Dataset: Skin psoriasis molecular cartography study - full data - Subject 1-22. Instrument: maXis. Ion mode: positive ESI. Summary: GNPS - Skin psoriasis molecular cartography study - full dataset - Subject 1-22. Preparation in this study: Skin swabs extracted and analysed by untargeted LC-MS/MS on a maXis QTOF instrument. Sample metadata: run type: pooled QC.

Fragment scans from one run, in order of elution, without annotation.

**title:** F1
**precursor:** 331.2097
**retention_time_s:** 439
     Ion m/z    INTENSITY
=========================
      87.044            1
     118.076            2
     127.091            1
     135.079            2
     149.059           32
     150.062            5
     165.096            2
     181.118            2
     184.077            2
     204.073            2
     215.061            2
     230.138            2
     238.027            2
     261.115            2
     273.170            2
     303.179            2
     311.288            1
     313.294            2
     315.129            3
     329.192           11
     329.230            4
     331.210          100
$$$$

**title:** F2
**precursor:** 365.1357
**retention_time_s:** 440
     Ion m/z    INTENSITY
=========================
      80.947            4
     151.146            6
     157.122           23
     161.115            5
     169.088            5
     221.072            4
     233.177            9
     237.186            4
     268.167            4
     279.092            5
     281.134            4
     303.079            3
     309.164            5
     319.181            3
     330.041            4
     347.313            6
     349.252           11
     350.262            5
     350.296            5
     363.185            8
     363.252            4
     365.135          100
$$$$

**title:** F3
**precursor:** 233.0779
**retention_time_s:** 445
     Ion m/z    INTENSITY
=========================
      82.024           10
     101.060           11
     115.112           10
     115.958           10
     134.022            4
     149.954            8
     157.088           12
     188.000            7
     197.120           10
     233.078          100
$$$$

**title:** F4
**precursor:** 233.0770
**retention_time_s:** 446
     Ion m/z    INTENSITY
=========================
     101.069            7
     104.989            8
     107.968            6
     190.105            5
     215.164            5
     233.080          100
$$$$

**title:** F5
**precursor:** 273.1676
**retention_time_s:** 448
     Ion m/z    INTENSITY
=========================
     107.965            2
     139.118            1
     215.058            1
     215.105            1
     219.108            1
     220.228            1
     229.071            2
     232.048            2
     239.155            2
     255.153            1
     255.225            2
     256.176            3
     257.149            1
     271.155            6
     273.167          100
$$$$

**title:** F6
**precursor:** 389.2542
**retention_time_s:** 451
     Ion m/z    INTENSITY
=========================
      92.061            3
     127.077            3
     129.049            3
     139.072            3
     149.020            3
     175.074            5
     203.960            3
     212.943            3
     249.074            3
     275.038            2
     275.999            3
     277.142            3
     281.241            5
     287.044            2
     295.192            3
     302.967            3
     370.991            4
     371.195            5
     387.198            4
     387.237           17
     387.396            2
     389.252          100
$$$$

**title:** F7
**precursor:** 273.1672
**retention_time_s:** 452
     Ion m/z    INTENSITY
=========================
     111.044            2
     127.086            2
     138.101            3
     141.977            2
     153.089            3
     161.080            2
     213.202            2
     215.125            2
     256.124            3
     256.268            3
     257.138            2
     271.147           10
     271.272            2
     273.166          100
$$$$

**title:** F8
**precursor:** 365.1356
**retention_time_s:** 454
     Ion m/z    INTENSITY
=========================
     120.985            5
     142.026            3
     151.099            7
     157.122           17
     158.969            3
     193.118            5
     221.112            4
     226.960            5
     231.064            5
     237.102            5
     243.090            4
     243.168            3
     250.859            5
     273.062            3
     306.140            4
     309.086            4
     322.263            3
     347.195            7
     349.254           11
     363.175            8
     363.250            4
     365.139          100
$$$$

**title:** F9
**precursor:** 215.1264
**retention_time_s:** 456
     Ion m/z    INTENSITY
=========================
     109.101            8
     113.098            8
     175.073            6
     197.120            6
     213.092            6
     215.124          100
$$$$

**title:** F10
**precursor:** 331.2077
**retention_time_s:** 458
     Ion m/z    INTENSITY
=========================
      80.949            2
      97.050            2
     105.035            2
     115.069            2
     149.059           47
     204.066            2
     216.926            2
     217.080            2
     287.141            2
     313.288            6
     329.190           15
     331.208          100
$$$$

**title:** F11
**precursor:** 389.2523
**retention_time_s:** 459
     Ion m/z    INTENSITY
=========================
     109.102            3
     123.044            4
     133.082            6
     138.911            3
     149.035            3
     158.965            3
     161.015            5
     179.086            3
     180.077            3
     198.992            3
     209.032            3
     220.976            3
     227.985            3
     303.147            3
     337.267            3
     354.010            3
     371.215            4
     387.137            3
     387.177            2
     387.232           19
     387.269            7
     389.250          100
$$$$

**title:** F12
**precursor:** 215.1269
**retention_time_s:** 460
     Ion m/z    INTENSITY
=========================
      80.951           13
      97.100            7
     147.008            5
     149.989            4
     151.150            8
     181.092            5
     197.938            5
     198.092            8
     198.134            5
     215.124          100
$$$$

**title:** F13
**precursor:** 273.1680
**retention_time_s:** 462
     Ion m/z    INTENSITY
=========================
      80.948            7
     123.048            2
     146.999            1
     206.897            1
     207.099            2
     217.076            2
     233.065            1
     239.167            1
     241.101            2
     255.078            2
     255.229            2
     257.137            2
     271.151            3
     271.272            1
     273.167          100
$$$$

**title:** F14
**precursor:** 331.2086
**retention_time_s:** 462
     Ion m/z    INTENSITY
=========================
     105.030            3
     106.036            2
     121.070            4
     131.088            2
     146.054            2
     149.061           39
     150.064            4
     163.015            2
     191.032            3
     195.097            2
     225.861            2
     261.081            2
     273.161            2
     295.186            2
     295.215            3
     308.060            2
     313.280            5
     314.273            2
     316.127            2
     329.191           16
     331.210          100
$$$$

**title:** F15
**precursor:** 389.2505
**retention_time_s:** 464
     Ion m/z    INTENSITY
=========================
     111.077            2
     136.118            4
     149.022            7
     191.073            4
     223.091            3
     225.065            4
     235.001            4
     237.130            4
     237.984            3
     245.129            3
     251.090            2
     259.122            4
     267.131            3
     305.909            4
     350.270            3
     355.279            3
     362.265            3
     371.137            3
     371.228            3
     387.172            4
     387.239           11
     389.250          100
$$$$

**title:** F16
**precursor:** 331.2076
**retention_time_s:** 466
     Ion m/z    INTENSITY
=========================
      95.019            2
     117.071            2
     121.073            2
     125.021            3
     141.093            2
     149.061           45
     150.063            2
     215.062            2
     239.234            2
     311.291            2
     313.039            2
     313.294            5
     314.300            2
     321.292            2
     329.190           15
     329.222            8
     331.209          100
$$$$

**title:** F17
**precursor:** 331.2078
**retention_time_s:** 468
     Ion m/z    INTENSITY
=========================
     105.035            2
     117.075            1
     125.137            2
     143.087            1
     144.001            2
     149.060           31
     204.977            1
     213.010            1
     217.048            2
     217.075            2
     219.099            2
     239.237            1
     247.009            1
     261.109            1
     277.196            2
     295.233            2
     311.941            2
     313.293            5
     314.279            1
     329.194            7
     329.229            3
     331.208          100
$$$$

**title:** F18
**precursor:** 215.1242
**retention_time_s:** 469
     Ion m/z    INTENSITY
=========================
      80.947           21
     151.145           10
     179.105            9
     199.094            9
     215.125          100
$$$$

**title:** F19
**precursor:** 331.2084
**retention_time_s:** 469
     Ion m/z    INTENSITY
=========================
      79.022            2
      99.062            2
     107.050            2
     113.077            2
     117.077            3
     131.087            2
     148.079            1
     149.059           36
     149.093            2
     150.078            2
     193.159            1
     265.222            2
     307.182            2
     313.295            5
     315.113            2
     315.288            2
     329.190            6
     329.223            3
     331.209          100
$$$$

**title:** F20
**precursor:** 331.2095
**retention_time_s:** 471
     Ion m/z    INTENSITY
=========================
      75.024            2
      91.055            3
     107.967            2
     113.077            1
     117.072            3
     120.983            2
     149.058           26
     150.063            2
     162.933            2
     181.083            2
     186.098            2
     189.106            2
     253.251            2
     257.186            2
     290.118            2
     311.302            1
     313.296            5
     314.289            1
     315.154            2
     329.192           12
     329.236            4
     331.209          100
$$$$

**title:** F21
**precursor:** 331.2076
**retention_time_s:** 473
     Ion m/z    INTENSITY
=========================
      97.125            2
     108.056            2
     111.117            2
     129.069            2
     131.088            2
     149.059           29
     150.084            3
     151.101            2
     192.031            2
     217.124            2
     239.196            2
     243.217            2
     252.265            2
     265.147            2
     273.107            2
     293.265            2
     295.897            2
     313.292            3
     329.156            2
     329.195           13
     329.227            4
     331.209          100
$$$$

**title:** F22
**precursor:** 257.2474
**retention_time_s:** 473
     Ion m/z    INTENSITY
=========================
      85.100           10
      88.075            9
      95.015            7
      95.085           13
      96.006            8
      97.063            6
      97.100            7
      99.086            7
     101.059            6
     103.073           10
     104.077            7
     138.913            8
     138.933            7
     167.140            5
     176.993            7
     198.949           11
     205.177            6
     210.120           15
     219.060            6
     223.132            6
     239.129            8
     257.250          100
$$$$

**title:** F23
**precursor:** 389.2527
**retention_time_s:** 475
     Ion m/z    INTENSITY
=========================
      80.948            3
     111.083            3
     149.028            4
     168.035            6
     173.095            3
     213.124            3
     233.109            5
     251.125            3
     255.123            3
     277.221            3
     283.223            4
     297.078            2
     302.227            3
     317.156            3
     331.215            4
     370.316            4
     387.138            3
     387.167            3
     387.228           19
     387.273            6
     387.347            4
     389.251          100
$$$$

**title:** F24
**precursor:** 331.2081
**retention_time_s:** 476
     Ion m/z    INTENSITY
=========================
      80.947            2
      99.066            2
     105.032            3
     113.056            1
     117.069            2
     138.069            2
     147.006            2
     147.081            1
     149.060           19
     150.063            3
     177.128            2
     181.123            2
     189.088            2
     205.045            2
     263.024            2
     270.963            1
     273.183            2
     295.195            4
     313.210            1
     313.280            3
     329.193           20
     331.210          100
$$$$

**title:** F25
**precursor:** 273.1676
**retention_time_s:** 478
     Ion m/z    INTENSITY
=========================
     103.074            1
     107.975            1
     125.092            2
     133.104            2
     153.056            2
     157.081            2
     195.213            1
     210.115            2
     215.060            2
     216.920            1
     230.955            1
     231.145            1
     239.127            2
     254.220            2
     255.155            3
     255.199            3
     257.250            4
     257.712            1
     271.154            4
     271.183            1
     271.227            2
     273.168          100
$$$$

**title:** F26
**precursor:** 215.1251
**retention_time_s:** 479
     Ion m/z    INTENSITY
=========================
      80.949            7
     148.935            4
     166.943            4
     175.098            7
     197.073            6
     198.855            5
     200.112            6
     215.127          100
$$$$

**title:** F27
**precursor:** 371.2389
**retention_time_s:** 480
     Ion m/z    INTENSITY
=========================
     133.112            9
     137.062            5
     143.074           10
     159.006            8
     175.041            5
     175.132            6
     217.042            5
     225.107            7
     231.098            6
     233.028            5
     256.822            5
     257.195            5
     268.975            6
     295.193            6
     310.141            5
     311.127            8
     325.333            7
     353.229            6
     369.184            8
     369.230           21
     369.447            9
     371.240          100
$$$$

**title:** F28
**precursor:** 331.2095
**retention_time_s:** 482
     Ion m/z    INTENSITY
=========================
      93.039            2
     113.025            3
     118.075            2
     131.088            2
     137.129            2
     147.086            3
     149.059           27
     149.084            2
     150.067            2
     165.092            2
     175.112            2
     185.890            2
     205.085            2
     229.190            2
     273.166            3
     288.950            2
     290.106            2
     313.290            2
     315.123            4
     316.131            2
     329.193            9
     331.209          100
$$$$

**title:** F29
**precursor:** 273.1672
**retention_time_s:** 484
     Ion m/z    INTENSITY
=========================
      87.007            2
     158.140            1
     201.112            2
     205.041            2
     205.093            2
     214.005            2
     216.922            1
     217.075            2
     237.192            2
     256.131            2
     257.161            1
     257.247            5
     270.959            1
     271.116            2
     271.152            6
     273.167          100
$$$$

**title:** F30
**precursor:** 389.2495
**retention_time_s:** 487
     Ion m/z    INTENSITY
=========================
     106.952            2
     107.965            3
     123.078            3
     151.097            5
     153.051            2
     165.928            2
     184.893            4
     185.951            3
     216.027            2
     231.066            2
     247.126            2
     254.244            2
     261.105            2
     287.137            1
     325.846            3
     331.194            4
     355.287            3
     372.001            3
     387.199            5
     387.234           25
     387.273            7
     389.251          100
$$$$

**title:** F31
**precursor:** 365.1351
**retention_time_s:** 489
     Ion m/z    INTENSITY
=========================
      99.117            9
     100.122            5
     149.023           20
     157.125            5
     158.123            2
     158.966            2
     181.087            2
     228.889            2
     229.015            3
     239.123            2
     247.129            4
     260.989            3
     265.141            7
     266.147            2
     279.124            3
     281.102            3
     282.038            2
     309.125            4
     347.319            4
     349.264            4
     363.242            2
     365.136          100
$$$$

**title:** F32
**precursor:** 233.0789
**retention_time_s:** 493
     Ion m/z    INTENSITY
=========================
     107.964            5
     148.935            7
     148.984            8
     167.002            6
     186.885           12
     233.076          100
$$$$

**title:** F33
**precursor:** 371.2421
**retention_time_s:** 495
     Ion m/z    INTENSITY
=========================
     149.118            3
     161.128            4
     188.929            2
     216.925            6
     221.114            4
     251.121            3
     253.145            2
     301.202            2
     302.973            2
     306.085            3
     310.931            3
     313.133            2
     313.187            5
     329.186            3
     337.234            2
     338.343            2
     353.318            2
     369.188            5
     369.224            5
     369.306            3
     369.433            4
     371.241          100
$$$$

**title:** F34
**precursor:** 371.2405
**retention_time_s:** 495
     Ion m/z    INTENSITY
=========================
     107.962            3
     133.987            2
     135.003            2
     145.939            4
     149.062            3
     158.970            3
     161.030            3
     163.147            3
     184.889            3
     187.002            2
     219.093            3
     243.945            3
     266.940            3
     279.114            3
     283.850            3
     305.129            2
     336.968            3
     369.229            6
     369.299            5
     369.352            5
     369.426            7
     371.241          100
$$$$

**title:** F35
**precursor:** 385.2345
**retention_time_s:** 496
     Ion m/z    INTENSITY
=========================
     107.965            2
     123.078            2
     149.034            1
     162.045            1
     171.060            1
     175.132            3
     185.018            1
     190.026            1
     250.927            1
     261.134            1
     267.123            2
     285.295            2
     306.146            1
     315.956            2
     367.093            1
     367.270            6
     368.303            2
     368.868            1
     382.971            2
     383.150            1
     383.462            1
     385.235          100
$$$$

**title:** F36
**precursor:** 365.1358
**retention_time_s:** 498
     Ion m/z    INTENSITY
=========================
      97.067            4
      99.116           16
     114.060            5
     117.090            5
     123.040            5
     149.023           94
     149.049            8
     157.124            7
     176.983            4
     181.081            4
     215.166            6
     226.949            7
     243.094            4
     247.130            4
     266.149            5
     363.246            4
     365.134          100
$$$$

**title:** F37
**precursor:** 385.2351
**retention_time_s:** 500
     Ion m/z    INTENSITY
=========================
     117.090            5
     157.028            2
     167.920            2
     184.984            2
     193.087            2
     195.107            2
     227.091            3
     233.170            4
     242.110            3
     249.143            2
     251.890            2
     252.870            2
     255.183            2
     273.005            2
     287.132            3
     326.323            2
     341.191            2
     367.270            9
     383.217            2
     383.268            3
     383.306            2
     385.235          100
$$$$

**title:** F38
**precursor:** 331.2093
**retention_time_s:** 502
     Ion m/z    INTENSITY
=========================
      91.057            1
     105.034            4
     107.054            2
     117.071            2
     121.069            2
     145.104            2
     149.065            9
     149.100            1
     150.063            1
     169.050            2
     177.130            2
     190.001            1
     203.029            1
     216.990            1
     245.099            1
     277.260            2
     279.194            1
     290.151            1
     313.291            4
     329.194            8
     329.230            3
     331.207          100
$$$$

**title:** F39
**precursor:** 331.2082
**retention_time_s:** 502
     Ion m/z    INTENSITY
=========================
     105.036            4
     107.114            2
     107.966            2
     113.068            1
     149.059           23
     150.062            6
     151.091            1
     175.147            1
     197.078            1
     215.125            1
     227.170            1
     243.143            1
     245.124            1
     263.925            1
     267.227            2
     276.197            2
     283.292            2
     313.290            2
     329.150            2
     329.194           15
     329.230            4
     331.209          100
$$$$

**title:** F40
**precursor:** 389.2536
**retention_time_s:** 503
     Ion m/z    INTENSITY
=========================
     107.962            5
     113.055            3
     162.998            3
     177.108            3
     182.961            2
     184.980            2
     185.893            2
     191.180            2
     217.048            3
     225.049            6
     233.913            2
     235.080            2
     320.869            3
     353.279            3
     354.196            3
     355.363            3
     371.226            2
     372.822            2
     387.193            4
     387.233           22
     387.265           15
     389.251          100
$$$$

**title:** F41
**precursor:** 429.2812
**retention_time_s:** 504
     Ion m/z    INTENSITY
=========================
     115.038            8
     133.982            4
     206.895            5
     225.034            6
     226.951           21
     258.919            4
     275.081            6
     287.832            4
     290.991            4
     314.211            4
     315.188            5
     324.324            6
     325.329            7
     359.045            4
     365.282            6
     383.257            5
     387.243            9
     411.118            5
     427.012            6
     427.266           18
     427.311            4
     429.281          100
$$$$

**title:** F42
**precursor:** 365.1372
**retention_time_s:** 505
     Ion m/z    INTENSITY
=========================
      90.978            5
      99.080            6
     117.091            3
     123.041            3
     149.019            7
     157.118            2
     181.084            2
     190.017            3
     210.083            2
     217.163            3
     226.957            2
     233.172            3
     241.041            3
     243.098            3
     295.144            3
     295.185            3
     296.996            4
     303.162            3
     335.150            3
     349.262            7
     363.212           12
     365.135          100
$$$$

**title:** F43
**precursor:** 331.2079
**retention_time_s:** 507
     Ion m/z    INTENSITY
=========================
      95.009            1
      99.066            2
     117.075            2
     131.089            3
     149.060           19
     149.091            3
     150.064            1
     176.988            1
     194.966            1
     195.018            2
     237.256            2
     240.262            2
     253.286            2
     271.242            2
     272.203            1
     273.163            1
     313.289            5
     316.151            2
     329.105            2
     329.190            8
     329.236            3
     331.210          100
$$$$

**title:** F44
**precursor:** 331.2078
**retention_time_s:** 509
     Ion m/z    INTENSITY
=========================
      80.946            1
      95.014            1
      99.054            1
     117.073            5
     125.131            2
     127.094            1
     135.041            1
     143.069            2
     149.061           15
     149.094            3
     150.065            4
     159.111            2
     193.120            1
     203.117            2
     237.161            1
     251.204            1
     275.306            2
     295.189            2
     313.290            3
     329.193           13
     329.235            4
     331.209          100
$$$$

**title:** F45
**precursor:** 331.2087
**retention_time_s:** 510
     Ion m/z    INTENSITY
=========================
      95.019            1
     105.035            6
     107.965            5
     111.119            1
     118.972            2
     147.082            1
     149.061           27
     149.116            1
     150.062            4
     157.083            2
     191.107            2
     261.094            1
     262.115            1
     284.833            2
     295.184            2
     313.297            3
     314.299            1
     315.139            2
     315.176            2
     329.195           14
     329.236            4
     331.209          100
$$$$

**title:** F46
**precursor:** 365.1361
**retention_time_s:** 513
     Ion m/z    INTENSITY
=========================
     117.121            3
     135.004            5
     157.119            8
     159.965            3
     174.157            4
     183.098            4
     204.979            3
     239.088            3
     249.067            4
     249.110            4
     251.082            4
     268.160            3
     289.102            4
     295.152            3
     307.146            4
     321.352            3
     349.215            3
     349.260            9
     350.259            5
     363.181            6
     363.275            6
     365.138          100
$$$$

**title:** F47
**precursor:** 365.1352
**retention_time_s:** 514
     Ion m/z    INTENSITY
=========================
      90.976            3
     101.067            3
     105.033            3
     145.091            3
     150.028            3
     158.961            7
     161.015            4
     163.002            3
     215.126            3
     215.165            3
     233.080            3
     242.835            3
     252.875            3
     269.861            3
     281.250            3
     297.209            4
     347.319            6
     349.256           10
     350.254            4
     363.179            6
     363.265            3
     365.137          100
$$$$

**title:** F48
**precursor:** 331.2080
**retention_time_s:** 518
     Ion m/z    INTENSITY
=========================
      80.944            1
     107.963            1
     107.974            1
     110.076            1
     123.086            1
     136.082            2
     149.057           19
     150.061            1
     162.907            2
     172.108            1
     182.129            1
     191.063            1
     255.167            2
     261.160            1
     267.096            1
     273.078            1
     313.290            2
     329.144            2
     329.192           20
     329.231            4
     329.364            1
     331.208          100
$$$$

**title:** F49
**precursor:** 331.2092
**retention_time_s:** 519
     Ion m/z    INTENSITY
=========================
      95.016            2
     105.032            2
     107.967            3
     117.071            4
     121.098            2
     131.083            2
     149.058           21
     150.058            2
     158.123            2
     159.056            2
     184.891            1
     244.992            1
     251.276            2
     265.136            1
     269.859            2
     279.232            1
     308.112            2
     313.299            2
     329.154            1
     329.194            9
     329.235            5
     331.208          100
$$$$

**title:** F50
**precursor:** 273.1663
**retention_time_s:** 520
     Ion m/z    INTENSITY
=========================
      97.065            1
     124.090            2
     140.123            1
     151.147            1
     164.114            1
     191.183            1
     195.010            2
     200.149            1
     205.040            2
     211.215            2
     213.245            1
     215.124            1
     248.985            1
     255.116            2
     255.158            2
     257.240            2
     260.033            1
     271.145            2
     271.181            1
     273.168          100
$$$$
